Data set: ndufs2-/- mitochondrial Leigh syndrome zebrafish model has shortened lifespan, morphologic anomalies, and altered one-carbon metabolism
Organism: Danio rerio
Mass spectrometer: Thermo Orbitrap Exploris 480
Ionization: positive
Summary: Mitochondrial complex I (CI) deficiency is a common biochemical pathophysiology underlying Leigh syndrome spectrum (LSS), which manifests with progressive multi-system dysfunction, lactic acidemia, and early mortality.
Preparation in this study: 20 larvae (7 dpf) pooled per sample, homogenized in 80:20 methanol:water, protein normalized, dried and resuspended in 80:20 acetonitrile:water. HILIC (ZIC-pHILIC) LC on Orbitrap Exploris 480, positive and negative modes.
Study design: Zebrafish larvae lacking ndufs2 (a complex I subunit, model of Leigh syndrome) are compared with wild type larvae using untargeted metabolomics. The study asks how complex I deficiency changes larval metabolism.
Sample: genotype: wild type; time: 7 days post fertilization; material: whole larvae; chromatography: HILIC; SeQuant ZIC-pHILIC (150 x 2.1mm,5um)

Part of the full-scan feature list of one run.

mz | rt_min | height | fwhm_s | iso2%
186.017 | 9.35 | 3.9e5 | 12 | -
142.948 | 9.35 | 2.6e5 | 32 | -
133.080 | 9.35 | 1.7e5 | 34 | -
262.907 | 9.35 | 1.6e5 | 22 | -
945.489 | 9.35 | 1.2e5 | 11 | -
134.118 | 9.35 | 1.0e5 | 40 | -
262.140 | 9.35 | 8.5e4 | 10 | -
148.080 | 9.35 | 7.6e4 | 23 | -
449.078 | 9.35 | 7.5e4 | 7 | -
201.965 | 9.35 | 6.9e4 | 27 | -
198.028 | 9.38 | 4.0e5 | 10 | -
178.993 | 9.38 | 1.5e5 | 9 | -
300.202 | 9.38 | 1.0e5 | 37 | -
346.125 | 9.38 | 8.8e4 | 10 | -
159.077 | 9.38 | 8.0e4 | 34 | -
194.967 | 9.38 | 7.6e4 | 10 | -
403.133 | 9.40 | 2.8e5 | 20 | -
140.986 | 9.40 | 8.2e4 | 26 | -
176.140 | 9.43 | 2.3e5 | 29 | -
234.078 | 9.43 | 1.1e5 | 27 | -
164.930 | 9.43 | 7.5e4 | 13 | -
1025.165 | 9.43 | 7.3e4 | 7 | -
268.133 | 9.45 | 5.3e5 | 50 | -
627.001 | 9.45 | 4.5e5 | 10 | -
331.055 | 9.45 | 2.2e5 | 23 | -
285.070 | 9.45 | 1.7e5 | 20 | -
157.080 | 9.45 | 1.5e5 | 20 | -
180.087 | 9.45 | 1.2e5 | 39 | -
648.983 | 9.45 | 1.2e5 | 9 | -
165.114 | 9.45 | 1.1e5 | 194 | -
546.030 | 9.45 | 1.1e5 | 7 | -
307.033 | 9.45 | 9.7e4 | 10 | -
250.052 | 9.45 | 9.5e4 | 20 | -
214.253 | 9.45 | 9.0e4 | 39 | -
122.083 | 9.45 | 8.9e4 | 14 | -
301.044 | 9.45 | 8.3e4 | 14 | -
114.068 | 9.45 | 8.0e4 | 10 | -
180.904 | 9.45 | 7.6e4 | 14 | -
589.045 | 9.47 | 1.4e6 | 10 | -
426.992 | 9.47 | 1.1e6 | 10 | -
422.037 | 9.47 | 1.1e6 | 13 | -
611.027 | 9.47 | 6.1e5 | 10 | -
605.019 | 9.47 | 5.5e5 | 10 | -
809.013 | 9.47 | 4.7e5 | 9 | -
442.966 | 9.47 | 4.4e5 | 9 | -
346.042 | 9.47 | 4.0e5 | 10 | -
574.129 | 9.47 | 3.5e5 | 11 | -
97.029 | 9.47 | 2.5e5 | 10 | -
112.051 | 9.47 | 2.4e5 | 13 | -
362.016 | 9.47 | 1.4e5 | 9 | -
97.028 | 9.47 | 1.4e5 | 10 | -
708.083 | 9.47 | 1.4e5 | 7 | -
596.111 | 9.47 | 1.3e5 | 9 | -
633.009 | 9.47 | 1.2e5 | 7 | -
1155.102 | 9.47 | 1.2e5 | 6 | -
890.116 | 9.47 | 1.0e5 | 6 | -
642.975 | 9.47 | 9.3e4 | 9 | -
758.571 | 9.47 | 8.5e4 | 26 | -
291.119 | 9.47 | 7.4e4 | 10 | -
406.008 | 9.47 | 7.4e4 | 7 | -
849.076 | 9.50 | 2.1e5 | 6 | -
320.976 | 9.50 | 2.0e5 | 7 | -
364.066 | 9.50 | 1.8e5 | 10 | -
567.063 | 9.50 | 1.3e5 | 11 | -
871.058 | 9.50 | 1.3e5 | 6 | -
227.067 | 9.50 | 9.2e4 | 9 | -
331.154 | 9.50 | 8.7e4 | 11 | -
1136.984 | 9.50 | 6.9e4 | 13 | -
283.020 | 9.52 | 1.3e6 | 9 | -
665.040 | 9.52 | 3.8e5 | 7 | -
538.084 | 9.52 | 3.4e5 | 10 | -
298.993 | 9.52 | 3.1e5 | 9 | -
305.002 | 9.52 | 2.3e5 | 7 | -
445.140 | 9.52 | 2.2e5 | 11 | -
647.030 | 9.52 | 1.6e5 | 7 | -
827.094 | 9.52 | 1.1e5 | 6 | -
127.039 | 9.54 | 1.1e6 | 9 | -
278.064 | 9.54 | 9.2e5 | 10 | -
261.038 | 9.54 | 8.5e5 | 10 | -
207.006 | 9.54 | 8.4e5 | 9 | -
243.027 | 9.54 | 8.0e5 | 10 | -
98.984 | 9.54 | 5.4e5 | 9 | -
436.139 | 9.54 | 4.0e5 | 14 | -
521.068 | 9.54 | 2.5e5 | 6 | -
790.016 | 9.54 | 1.3e5 | 7 | -
590.012 | 9.57 | 7.1e5 | 4 | -
912.007 | 9.57 | 2.8e5 | 7 | -
418.129 | 9.57 | 2.4e5 | 13 | -
811.986 | 9.57 | 2.4e5 | 6 | -
649.932 | 9.57 | 1.5e5 | 9 | -
1074.061 | 9.57 | 1.3e5 | 7 | -
725.928 | 9.57 | 1.1e5 | 9 | -
786.602 | 9.57 | 8.8e4 | 36 | -
790.004 | 9.59 | 1.2e6 | 10 | 10
1049.084 | 9.59 | 4.9e5 | 13 | -
768.034 | 9.59 | 4.4e5 | 10 | -
277.104 | 9.59 | 3.5e5 | 11 | -
1096.029 | 9.59 | 1.8e5 | 11 | -
83.061 | 9.59 | 1.4e5 | 335 | -
589.029 | 9.59 | 1.2e5 | 23 | -
